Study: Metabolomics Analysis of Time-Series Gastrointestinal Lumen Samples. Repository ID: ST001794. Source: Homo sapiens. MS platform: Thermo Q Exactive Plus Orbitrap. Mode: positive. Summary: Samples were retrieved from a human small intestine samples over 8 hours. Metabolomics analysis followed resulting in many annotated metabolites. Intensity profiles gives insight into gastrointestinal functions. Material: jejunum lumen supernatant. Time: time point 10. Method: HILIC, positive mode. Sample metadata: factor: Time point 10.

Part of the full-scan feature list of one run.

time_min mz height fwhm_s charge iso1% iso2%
7.36 228.1237 4.4e5 7 - - -
7.36 95.0494 4.3e5 9 - - -
7.37 72.0810 7.9e5 14 - - -
7.37 514.3249 3.3e5 2 1 36 -
7.37 98.0967 8.2e5 4 - - -
7.38 330.1668 6.8e5 3 1 14 -
7.38 135.1019 5.3e5 83 - - -
7.39 77.0387 1.2e6 2 1 9 -
7.39 224.1136 9.8e5 3 1 8 -
7.39 396.2141 7.1e5 2 1 20 -
7.39 129.1216 6.4e5 1 1 15 -
7.39 249.1276 3.7e5 3 - - -
7.40 281.1504 1.8e6 3 1 15 -
7.40 246.0956 8.3e5 4 1 9 -
7.40 479.2989 8.0e5 7 - - -
7.40 214.1484 4.9e5 9 1 7 -
7.40 139.1234 2.8e6 4 - - -
7.40 237.1241 1.8e6 3 1 12 -
7.40 102.1280 1.5e6 2 - - -
7.40 88.1123 6.3e5 6 - - -
7.41 129.1217 2.0e6 3 1 5 -
7.41 127.1431 1.2e6 4 - - -
7.41 277.1167 1.2e6 3 1 14 -
7.41 112.0952 4.2e5 7 - - -
7.41 175.1234 3.0e5 2 - - -
7.42 118.0654 1.8e6 6 - - -
7.43 514.3246 3.2e5 2 - - -
7.44 116.1073 9.7e5 27 - - -
7.44 70.0653 5.6e5 11 - - -
7.45 113.1076 2.6e6 3 - - -
7.45 102.1280 1.6e6 6 - - -
7.45 240.1238 1.2e6 3 1 13 -
7.45 88.0759 2.2e6 3 - - -
7.45 220.0974 8.4e5 3 1 13 -
7.46 87.0919 2.9e5 43 - - -
7.47 212.1289 5.4e5 5 1 14 -
7.47 622.4193 4.2e5 3 1 32 -
7.48 332.2190 3.1e5 2 - - -
7.48 88.0759 2.3e6 2 - - -
7.48 115.1233 1.8e6 5 - - -
7.48 366.1556 7.0e5 2 1 19 -
7.48 198.1131 3.4e5 4 - - -
7.50 118.0654 1.7e6 5 - - -
7.50 217.1552 1.2e6 4 1 13 -
7.51 282.1205 1.9e6 3 1 10 -
7.51 77.0387 1.2e6 16 - - -
7.51 116.1073 1.0e6 6 - - -
7.51 74.1084 3.7e5 14 - - -
7.52 244.1122 1.1e6 3 1 10 -
7.53 295.1661 1.1e6 3 1 20 -
7.53 214.1452 4.1e5 4 - - -
7.53 74.1078 3.5e5 7 - - -
7.54 276.1350 5.7e5 2 - - -
7.54 139.0524 7.7e5 3 - - -
7.54 529.2956 5.4e5 3 1 27 -
7.54 133.0321 5.3e5 3 - - -
7.54 196.1086 3.5e5 2 - - -
7.55 113.1076 2.4e6 2 - - -
7.55 160.0373 2.4e6 3 1 7 -
7.55 88.0759 2.4e6 11 - - -
7.55 115.1233 1.6e6 8 - - -
7.55 393.1377 1.5e6 3 1 12 -
7.55 141.0823 4.8e5 3 - - -
7.55 214.1488 4.6e5 9 - - -
7.55 157.1027 3.3e5 3 - - -
7.55 202.0731 3.1e5 2 - - -
7.56 102.1280 1.5e6 10 - - -
7.56 160.0972 9.2e5 3 - - -
7.56 298.1156 5.4e5 4 - - -
7.57 72.0810 8.6e5 13 - - -
7.57 407.1171 3.5e5 3 - - -
7.57 167.0820 3.3e5 3 - - -
7.57 237.1241 1.1e6 2 1 12 -
7.57 446.2620 3.6e5 3 - - -
7.59 433.2376 5.9e5 3 1 23 -
7.61 86.0602 3.5e5 3 - - -
7.61 389.2404 3.4e5 3 1 27 -
7.62 311.1222 6.2e5 3 1 10 -
7.62 236.1499 2.3e6 3 1 13 -
7.62 118.0654 1.7e6 8 - - -
7.62 255.0984 4.8e5 3 1 12 -
7.63 187.1082 1.5e6 3 1 7 -
7.65 351.0324 9.7e5 2 1 11 -
7.65 281.1503 3.4e5 2 - - -
7.65 394.9965 3.2e5 3 - - -
7.66 115.1233 1.4e6 2 - - -
7.66 72.0810 7.4e5 3 - - -
7.66 158.0676 3.8e5 17 - - -
7.66 357.1389 3.5e5 3 - - -
7.67 70.0653 1.4e6 2 - - -
7.69 72.0810 7.7e5 1 - - -
7.69 74.1078 3.2e5 2 - - -
7.69 88.0759 2.1e6 5 - - -
7.69 309.0314 1.0e6 2 1 10 -
7.69 140.0168 5.8e5 3 - - -
7.69 563.1255 4.3e5 2 - - -
7.69 74.0848 3.7e5 2 - - -
7.69 585.1075 3.1e5 2 1 22 -
7.70 70.0653 1.9e6 2 - - -
7.70 115.1233 1.7e6 3 - - -
7.70 207.0593 1.5e6 3 1 8 -
7.71 113.1076 2.8e6 11 - - -
7.71 315.0394 1.0e6 4 1 16 -
7.72 194.1182 1.9e6 17 - - -
7.72 246.0956 9.4e5 2 - - -
7.72 214.0329 4.7e5 8 - - -
7.72 74.0852 3.8e5 2 - - -
7.72 296.1589 3.4e5 2 - - -
7.73 75.0999 2.5e6 8 - - -
7.73 115.1233 1.9e6 3 1 8 -
7.73 102.1280 1.5e6 10 - - -
7.73 72.0810 1.0e6 4 - - -
7.73 88.1123 8.8e5 31 - - -
7.73 274.1770 3.5e5 3 - - -
7.73 74.1082 3.9e5 5 - - -
7.75 115.1233 1.7e6 2 - - -
7.75 158.0677 5.9e5 4 - - -
7.75 156.1500 4.4e5 34 - - -
7.76 180.0497 1.6e6 11 - - -
7.76 116.1073 1.5e6 17 - - -
7.76 145.1703 8.8e5 37 1 11 -
7.76 90.9769 5.0e5 4 - - -
7.76 190.0979 4.5e5 4 1 8 -
7.76 74.0847 4.2e5 4 - - -
7.77 75.0999 2.4e6 5 - - -
7.77 160.0972 8.2e5 2 - - -
7.78 116.0707 6.6e5 2 - - -
7.78 70.0654 2.5e6 8 - - -
7.80 162.1129 2.8e6 2 - - -
7.80 64.0161 2.1e6 4 - - -
7.80 215.1396 8.7e5 5 1 12 -
7.80 146.0928 6.9e5 3 - - -
7.81 80.1311 2.7e6 2 - - -
7.81 88.0759 1.9e6 2 - - -
7.82 122.1086 1.1e6 3 - - -
7.82 233.1503 4.3e5 11 - - -
7.83 182.0818 2.0e6 10 1 10 -
7.83 189.1239 9.5e5 8 1 13 -
7.83 702.8654 8.6e5 9 - - -
7.83 203.1396 8.3e5 11 - - -
7.83 77.1092 6.8e5 10 - - -
7.83 306.0760 6.2e5 9 - - -
7.83 140.0686 5.5e5 11 - - -
7.83 372.0675 5.4e5 6 - - -
7.83 226.0458 4.3e5 7 - - -
7.83 160.0349 4.2e5 6 - - -
7.83 238.0884 3.4e5 6 - - -
7.83 236.1501 3.3e5 9 - - -
7.83 379.1222 3.2e5 7 - - -
7.83 298.0259 3.2e5 7 - - -
7.83 736.8584 3.1e5 7 - - -
7.84 634.8780 8.6e5 10 - - -
7.84 167.0789 5.4e5 7 - - -
7.84 146.1180 3.7e5 7 - - -
7.85 72.0810 1.5e6 7 - - -
7.85 220.1678 3.0e5 6 - - -
7.85 122.1086 9.8e5 7 - - -
7.85 350.0856 6.6e5 8 1 22 -
7.85 246.1456 4.8e5 7 1 11 -
7.85 222.1132 4.7e5 8 1 10 -
7.86 64.0161 2.8e6 4 - - -
7.86 170.1008 2.2e6 7 1 8 -
7.86 498.9025 1.6e6 7 1 7 -
7.86 566.8902 1.2e6 9 - - -
7.86 162.0506 1.0e6 6 - - -
7.86 241.1553 9.9e5 16 1 20 -
7.86 218.1521 5.8e5 7 - - -
7.86 838.8412 5.1e5 8 - - -
7.86 127.1402 4.6e5 10 - - -
7.86 169.1704 3.9e5 87 - - -
7.86 304.0598 3.6e5 5 - - -
7.86 184.0950 3.4e5 7 - - -
7.86 255.1011 3.0e5 6 - - -
7.87 102.1280 1.6e6 2 1 9 -
7.87 804.8461 3.4e5 7 - - -
7.87 167.1357 3.0e5 7 - - -
7.88 88.0761 2.0e6 3 - - -
7.88 173.0789 3.1e5 11 - - -
7.89 118.0654 1.7e6 3 - - -
7.89 770.8528 5.8e5 9 - - -
7.89 345.1302 1.1e6 8 1 16 -
7.89 205.0688 8.4e5 8 - - -
7.89 267.1640 5.0e5 7 - - -
7.89 211.1059 4.5e5 7 - - -
7.90 347.0959 9.5e5 10 1 12 -
7.90 219.1345 6.3e5 8 1 7 -
7.90 225.0353 4.0e5 5 - - -
7.91 228.1237 5.1e5 7 1 9 -
7.91 359.2298 4.7e5 3 - - -
7.91 152.0710 3.8e5 9 - - -
7.92 64.0161 2.0e6 5 - - -
7.92 72.0811 1.3e6 3 - - -
7.92 155.0819 6.1e5 3 - - -
7.95 88.0760 2.1e6 3 - - -
7.96 259.0932 8.8e5 4 - - -
7.96 214.1494 4.6e5 4 - - -
7.96 347.1935 3.8e5 3 - - -
7.96 75.1000 2.5e6 7 - - -
7.96 88.0759 2.2e6 6 - - -
7.96 214.0353 4.4e5 4 - - -
